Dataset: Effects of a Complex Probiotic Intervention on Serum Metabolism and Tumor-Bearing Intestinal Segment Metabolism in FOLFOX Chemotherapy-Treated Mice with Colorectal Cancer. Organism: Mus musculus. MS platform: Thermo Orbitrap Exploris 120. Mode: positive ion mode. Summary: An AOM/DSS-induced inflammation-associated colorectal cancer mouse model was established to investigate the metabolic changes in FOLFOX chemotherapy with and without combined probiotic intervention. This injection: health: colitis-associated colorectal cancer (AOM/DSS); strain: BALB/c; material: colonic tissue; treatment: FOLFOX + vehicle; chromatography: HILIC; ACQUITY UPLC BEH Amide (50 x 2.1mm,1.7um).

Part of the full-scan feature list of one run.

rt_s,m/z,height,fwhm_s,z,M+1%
134,379.107,1.0e5,3,-,-
134,263.139,6.6e5,6,1,13
134,344.243,2.0e5,3,-,-
134,328.212,1.5e5,4,-,-
135,205.982,2.1e5,9,-,-
135,221.956,1.0e5,8,-,-
136,108.055,1.3e6,12,-,-
136,103.061,2.9e5,23,-,-
136,128.107,2.3e5,4,-,-
136,156.132,1.6e5,25,-,-
136,190.008,1.5e5,8,-,-
136,221.096,1.4e5,3,-,-
136,236.095,9.9e4,3,-,-
137,396.176,1.4e5,3,-,-
137,156.102,1.0e5,3,-,-
137,174.112,9.2e4,3,-,-
138,258.108,1.1e6,6,1,10
138,187.047,6.0e5,25,1,9
138,126.066,3.4e5,10,-,-
138,118.122,1.7e5,4,-,-
139,177.102,1.3e6,4,1,10
139,88.087,9.7e5,17,-,-
139,260.053,5.7e5,7,-,-
139,251.106,2.9e5,4,-,-
139,360.167,2.0e5,3,-,-
139,222.097,1.9e5,8,-,-
139,336.203,1.2e5,3,-,-
139,186.076,1.1e5,9,-,-
139,139.098,1.8e5,7,-,-
139,184.073,1.4e5,17,-,-
140,112.062,6.2e5,27,-,-
140,570.283,3.8e5,3,-,-
140,204.086,3.7e5,8,-,-
140,253.118,3.4e5,3,-,-
140,203.021,2.7e5,27,-,-
140,334.179,2.2e5,3,-,-
140,323.039,1.7e5,9,-,-
140,146.117,1.7e5,5,-,-
140,304.087,1.5e5,7,-,-
140,320.065,1.0e5,8,-,-
141,546.282,6.9e5,3,-,-
141,200.082,6.9e5,5,1,13
141,233.149,5.9e5,3,-,-
141,268.152,3.4e5,3,-,-
141,211.039,2.8e5,3,-,-
141,216.077,1.9e5,6,-,-
141,192.003,1.7e5,3,-,-
141,284.126,1.6e5,3,-,-
141,75.055,1.2e5,26,-,-
141,621.303,1.6e6,3,1,35
141,163.050,1.3e6,37,-,-
141,361.273,1.2e6,2,-,-
141,217.166,1.1e6,3,1,10
141,643.286,1.0e6,3,-,-
141,99.092,8.2e5,34,-,-
141,659.259,6.5e5,3,-,-
141,603.293,6.3e5,3,-,-
141,248.103,6.0e5,6,-,-
141,524.298,5.9e5,3,1,27
141,203.085,2.9e5,3,-,-
141,364.129,2.0e5,3,-,-
141,401.287,1.6e5,3,-,-
141,85.028,1.3e5,4,-,-
141,177.079,1.1e5,3,-,-
142,318.227,1.4e6,4,-,-
142,326.146,1.1e6,3,1,14
142,238.093,5.1e5,4,-,-
142,263.175,3.1e5,15,1,18
142,645.301,2.6e5,3,-,-
142,155.118,2.6e5,47,-,-
142,295.074,1.6e5,16,-,-
142,133.043,1.5e5,10,-,-
142,117.066,1.5e5,35,-,-
142,276.049,1.4e5,3,-,-
142,194.103,1.0e5,3,-,-
142,219.076,9.5e4,5,-,-
143,140.118,7.1e5,33,-,-
143,151.086,4.9e5,15,-,-
143,522.282,3.0e5,3,-,-
143,224.113,2.5e5,4,-,-
143,260.075,2.4e5,4,-,-
143,339.289,2.1e5,3,-,-
143,479.277,1.9e5,3,-,-
143,187.096,1.6e5,3,-,-
143,514.314,1.4e5,3,-,-
143,188.082,1.3e5,35,-,-
143,204.123,1.2e5,14,-,-
143,106.086,1.0e5,30,-,-
143,139.061,9.9e4,34,-,-
143,125.082,9.7e4,33,-,-
143,151.123,9.4e4,31,-,-
143,175.086,1.1e6,6,1,10
143,192.113,1.0e6,5,1,10
143,172.063,8.1e5,5,-,-
143,191.095,6.6e5,3,-,-
143,155.060,3.0e5,5,-,-
143,174.066,2.6e5,72,-,-
143,351.185,2.6e5,3,-,-
143,114.091,2.4e5,14,-,-
143,141.138,1.9e5,24,-,-
143,156.068,1.8e5,3,-,-
143,261.144,1.7e5,3,-,-
143,172.087,1.6e5,6,-,-
143,141.102,1.4e5,36,-,-
143,94.929,1.3e5,37,-,-
143,123.091,1.3e5,25,-,-
143,257.144,1.1e5,10,-,-
143,126.055,1.1e5,34,-,-
143,162.112,1.0e5,23,-,-
143,145.108,9.6e4,11,-,-
144,597.303,6.9e5,3,-,-
144,70.065,6.7e5,18,-,-
144,112.087,5.9e5,13,-,-
144,614.330,3.8e5,3,-,-
144,170.129,3.2e5,13,-,-
144,227.069,1.9e5,5,-,-
144,146.060,1.7e5,10,-,-
144,78.956,1.7e5,36,-,-
144,144.927,9.2e4,25,-,-
144,169.026,9.0e4,27,-,-
145,526.314,1.3e6,3,1,25
145,548.296,2.3e5,5,-,-
145,347.150,1.5e5,3,-,-
145,217.108,1.2e5,3,-,-
146,144.982,1.5e5,27,-,-
146,73.076,1.2e5,13,-,-
146,247.004,2.0e5,8,-,-
146,262.979,1.5e5,13,-,-
146,92.070,1.1e5,19,-,-
146,165.001,1.1e5,20,-,-
146,278.954,9.1e4,17,-,-
147,104.992,4.4e5,22,-,-
147,130.050,3.6e5,4,-,-
147,300.180,3.3e5,3,-,-
147,192.123,2.4e5,38,-,-
147,116.107,1.6e5,7,-,-
147,118.122,1.5e5,5,-,-
147,148.114,1.0e5,8,-,-
147,196.952,9.0e4,24,-,-
148,136.062,1.5e6,30,-,-
148,90.091,9.4e5,5,-,-
148,583.324,8.3e5,3,-,-
148,219.080,4.1e5,3,-,-
148,623.317,3.8e5,3,-,-
148,302.218,3.6e5,7,-,-
148,141.113,2.5e5,16,-,-
148,189.179,1.2e5,27,-,-
148,264.097,1.1e5,10,-,-
148,216.134,9.6e4,24,-,-
148,256.140,9.9e5,11,-,-
148,108.055,6.9e5,5,-,-
148,359.265,2.3e5,4,-,-
148,98.071,1.6e5,23,-,-
148,199.108,1.2e5,13,-,-
148,425.276,1.2e5,7,-,-
148,296.160,9.0e4,9,-,-
149,248.076,1.0e6,3,1,17
149,371.123,8.8e5,3,-,-
149,210.050,8.7e5,3,-,-
149,203.139,7.6e5,3,-,-
149,270.058,6.6e5,4,1,19
149,152.070,6.4e5,24,-,-
149,103.054,6.2e5,4,-,-
149,369.112,6.0e5,3,-,-
149,226.024,5.1e5,3,-,-
149,244.000,4.7e5,6,-,-
149,264.054,4.3e5,4,-,-
149,149.060,4.3e5,4,-,-
149,286.035,4.2e5,3,-,-
149,245.059,3.7e5,4,-,-
149,391.093,3.7e5,3,-,-
149,260.053,3.4e5,6,-,-
149,289.010,3.1e5,4,-,-
149,131.049,2.6e5,4,-,-
149,289.103,2.5e5,4,-,-
149,273.033,2.3e5,3,-,-
149,167.082,2.2e5,34,-,-
149,476.069,2.2e5,3,-,-
149,304.984,2.1e5,3,-,-
149,413.155,1.9e5,2,-,-
149,156.113,1.9e5,28,-,-
149,282.026,1.8e5,4,-,-
149,159.113,1.8e5,18,-,-
149,375.116,1.7e5,3,-,-
149,251.051,1.6e5,3,-,-
149,173.139,1.6e5,14,-,-
149,241.998,1.4e5,3,-,-
149,160.063,1.3e5,10,-,-
149,211.108,1.3e5,9,-,-
149,311.001,1.1e5,3,-,-
149,330.037,1.1e5,4,-,-
149,177.061,1.1e5,6,-,-
150,146.165,1.5e6,16,1,8
150,102.091,1.0e6,14,-,-
150,84.081,9.3e5,14,-,-
150,228.026,7.1e5,7,1,11
150,206.044,4.9e5,6,-,-
150,156.149,3.9e5,25,-,-
150,207.076,3.5e5,14,-,-
150,206.069,2.7e5,9,-,-
150,188.034,2.7e5,7,-,-
150,159.132,2.6e5,19,-,-
150,167.083,2.3e5,4,-,-
150,134.032,2.2e5,7,-,-
150,150.006,1.7e5,7,-,-
150,132.077,1.6e5,36,-,-
150,198.123,1.4e5,36,-,-
150,407.032,1.4e5,3,-,-
150,242.077,1.3e5,34,-,-
150,148.060,1.1e5,20,-,-
150,219.134,7.7e5,8,1,11
150,215.139,2.5e5,4,-,-
150,103.123,2.2e5,6,-,-
150,228.196,1.2e5,19,-,-
150,145.133,1.0e5,33,-,-
150,172.096,1.0e5,3,-,-
150,113.107,9.5e4,28,-,-
150,375.098,9.4e4,5,-,-
150,114.055,9.1e4,3,-,-
151,337.139,1.3e6,3,1,18
151,335.128,5.3e5,3,-,-
151,111.016,4.7e5,10,-,-
151,220.108,4.1e5,7,-,-
151,360.177,1.9e5,3,-,-
151,357.109,1.6e5,3,-,-
151,314.207,1.6e5,3,-,-
151,288.253,1.5e5,6,-,-
151,319.150,1.4e5,3,-,-
151,359.229,1.1e5,3,-,-
151,129.138,1.0e5,15,-,-
152,255.119,9.8e5,4,-,-
152,214.092,8.2e5,4,1,14
152,294.144,8.1e5,3,-,-
152,198.974,7.7e5,3,-,-
152,236.074,7.4e5,5,-,-
152,231.091,6.8e5,7,-,-
152,223.107,6.5e5,3,-,-
152,133.099,6.0e5,3,-,-
152,342.169,5.9e5,3,-,-
152,304.044,5.9e5,6,-,-
152,176.065,5.2e5,4,-,-
152,345.187,4.8e5,3,-,-
152,214.948,4.4e5,3,-,-
152,263.075,4.2e5,5,-,-
152,230.070,3.9e5,3,-,-
152,326.192,3.7e5,3,-,-
152,252.102,3.6e5,3,-,-
152,188.070,3.4e5,3,-,-
152,248.042,2.8e5,4,-,-
152,271.096,2.8e5,4,-,-
152,288.070,2.6e5,7,-,-
152,258.093,2.6e5,5,-,-
152,416.261,2.3e5,2,-,-
152,86.093,2.3e5,3,-,-
152,420.090,2.2e5,6,-,-
152,760.584,2.2e5,3,-,-
152,156.077,2.2e5,12,-,-
152,450.245,2.2e5,3,-,-
152,734.569,2.1e5,4,-,-
152,296.053,2.1e5,5,-,-
152,379.172,2.1e5,3,-,-
152,254.136,2.1e5,3,-,-
152,86.099,2.0e5,4,-,-
152,252.050,2.0e5,5,-,-
152,233.152,1.9e5,3,-,-
152,398.203,1.7e5,3,-,-
152,227.102,1.7e5,3,-,-
152,373.256,1.7e5,4,-,-
152,243.016,1.6e5,5,-,-
152,192.040,1.6e5,4,-,-
152,286.089,1.5e5,5,-,-
152,786.599,1.4e5,4,-,-
152,230.922,1.4e5,3,-,-
152,257.116,1.4e5,3,-,-
152,275.010,1.4e5,3,-,-
152,758.569,1.4e5,5,-,-
152,299.925,1.4e5,3,-,-
152,703.574,1.4e5,4,-,-
152,298.097,1.4e5,12,-,-
152,270.109,1.3e5,5,-,-
152,404.116,1.3e5,5,-,-
152,301.142,1.1e5,3,-,-
152,272.099,1.1e5,5,-,-
152,158.092,1.1e5,7,-,-
152,442.084,1.1e5,4,-,-
152,364.151,1.0e5,3,-,-
152,250.038,1.0e5,3,-,-
152,340.158,9.7e4,3,-,-
152,264.108,9.5e4,16,-,-
152,367.169,9.4e4,3,-,-
152,188.176,1.2e6,31,-,-
152,72.081,1.1e6,25,-,-
152,85.076,1.1e6,7,-,-
152,74.071,1.0e6,12,-,-
152,274.212,9.9e5,5,1,12
152,209.092,9.9e5,3,1,12
152,125.107,8.3e5,5,-,-
152,191.081,8.2e5,7,-,-
152,320.127,7.2e5,3,-,-
152,241.093,5.7e5,6,-,-
152,279.049,4.2e5,5,-,-
152,100.076,3.9e5,3,-,-
152,160.097,3.9e5,3,-,-
152,227.042,3.9e5,7,-,-
152,203.150,3.3e5,7,-,-
152,162.055,3.2e5,7,-,-
152,147.113,3.0e5,7,-,-
152,293.079,3.0e5,7,-,-
152,290.196,2.7e5,3,-,-
152,192.065,2.6e5,3,-,-
152,236.124,2.5e5,4,-,-
152,266.088,2.2e5,8,-,-
152,430.265,2.0e5,3,-,-
152,115.086,1.8e5,24,-,-
152,173.128,1.7e5,5,-,-
152,223.083,1.6e5,5,-,-
152,225.123,1.5e5,7,-,-
152,144.113,1.5e5,14,-,-
152,239.048,1.4e5,5,-,-
152,211.071,1.4e5,5,-,-
152,174.055,1.3e5,5,-,-
152,226.180,1.2e5,6,-,-
152,238.072,1.2e5,11,-,-
152,348.175,1.2e5,8,-,-
152,341.193,1.1e5,3,-,-
152,147.076,1.0e5,7,-,-
152,392.125,9.4e4,3,-,-
152,217.111,9.3e4,3,-,-
153,202.107,9.9e5,3,-,-
153,127.123,7.7e5,7,-,-
153,229.154,7.4e5,6,-,-
153,259.103,7.0e5,4,-,-
153,225.207,2.2e5,48,-,-
153,117.102,2.0e5,9,-,-
153,311.207,1.4e5,8,-,-
153,154.134,1.3e5,14,-,-
153,306.054,1.1e5,3,-,-
154,117.048,1.5e6,3,-,-
154,299.091,4.6e5,3,-,-
154,373.182,4.0e5,3,-,-
154,264.082,2.6e5,3,-,-
154,256.119,2.6e5,5,-,-
154,283.113,2.4e5,3,-,-
154,297.060,1.7e5,9,-,-
154,324.090,1.5e5,3,-,-
154,247.176,1.3e6,3,-,-
154,191.150,1.1e6,3,-,-
154,275.244,5.6e5,2,-,-
154,237.180,4.0e5,3,-,-
154,302.110,1.7e5,3,-,-
155,244.221,1.5e6,3,-,-
155,200.077,1.5e6,3,-,-
155,280.129,6.3e5,3,-,-
155,202.155,5.0e5,3,-,-
155,292.198,4.6e5,3,-,-
155,376.182,3.9e5,3,-,-
155,241.103,3.2e5,3,-,-
155,202.074,2.6e5,3,-,-
155,275.207,2.3e5,3,-,-
155,353.152,1.5e5,3,-,-
156,222.183,4.6e5,3,-,-
156,167.055,1.2e5,18,-,-
156,230.242,1.0e6,3,-,-
156,209.052,1.6e5,16,-,-
156,334.052,1.4e5,13,-,-
158,243.183,6.2e5,3,-,-
158,232.103,2.4e5,5,-,-
158,325.031,2.2e5,3,-,-
158,245.180,1.7e5,6,-,-
158,438.378,1.5e5,8,-,-
158,221.018,1.4e6,3,-,-
158,394.114,1.4e6,3,1,14
158,411.050,1.2e6,3,1,12
158,427.023,1.1e6,3,-,-
158,378.137,5.5e5,3,1,26
158,490.187,4.6e5,3,-,-
158,184.059,3.4e5,3,-,-
158,166.036,3.1e5,3,-,-
158,147.117,3.0e5,12,-,-
158,277.101,2.8e5,6,-,-
158,363.971,2.5e5,7,-,-
158,610.053,2.4e5,3,-,-
158,227.026,2.3e5,3,-,-
158,512.168,2.3e5,3,-,-
158,243.000,2.2e5,4,-,-
158,281.085,2.2e5,5,-,-
158,228.011,2.0e5,4,-,-
158,397.132,1.5e5,3,-,-
158,418.129,1.5e5,4,-,-
158,353.087,1.4e5,6,-,-
158,226.091,1.3e5,11,-,-
158,400.120,1.2e5,3,-,-
158,457.070,1.0e5,5,-,-
159,122.081,1.3e6,14,-,-
159,104.135,7.2e5,3,-,-
159,104.090,5.6e5,5,-,-
159,347.997,3.1e5,6,-,-
159,243.984,2.6e5,5,-,-
159,442.997,2.3e5,3,-,-
159,307.122,2.2e5,5,-,-
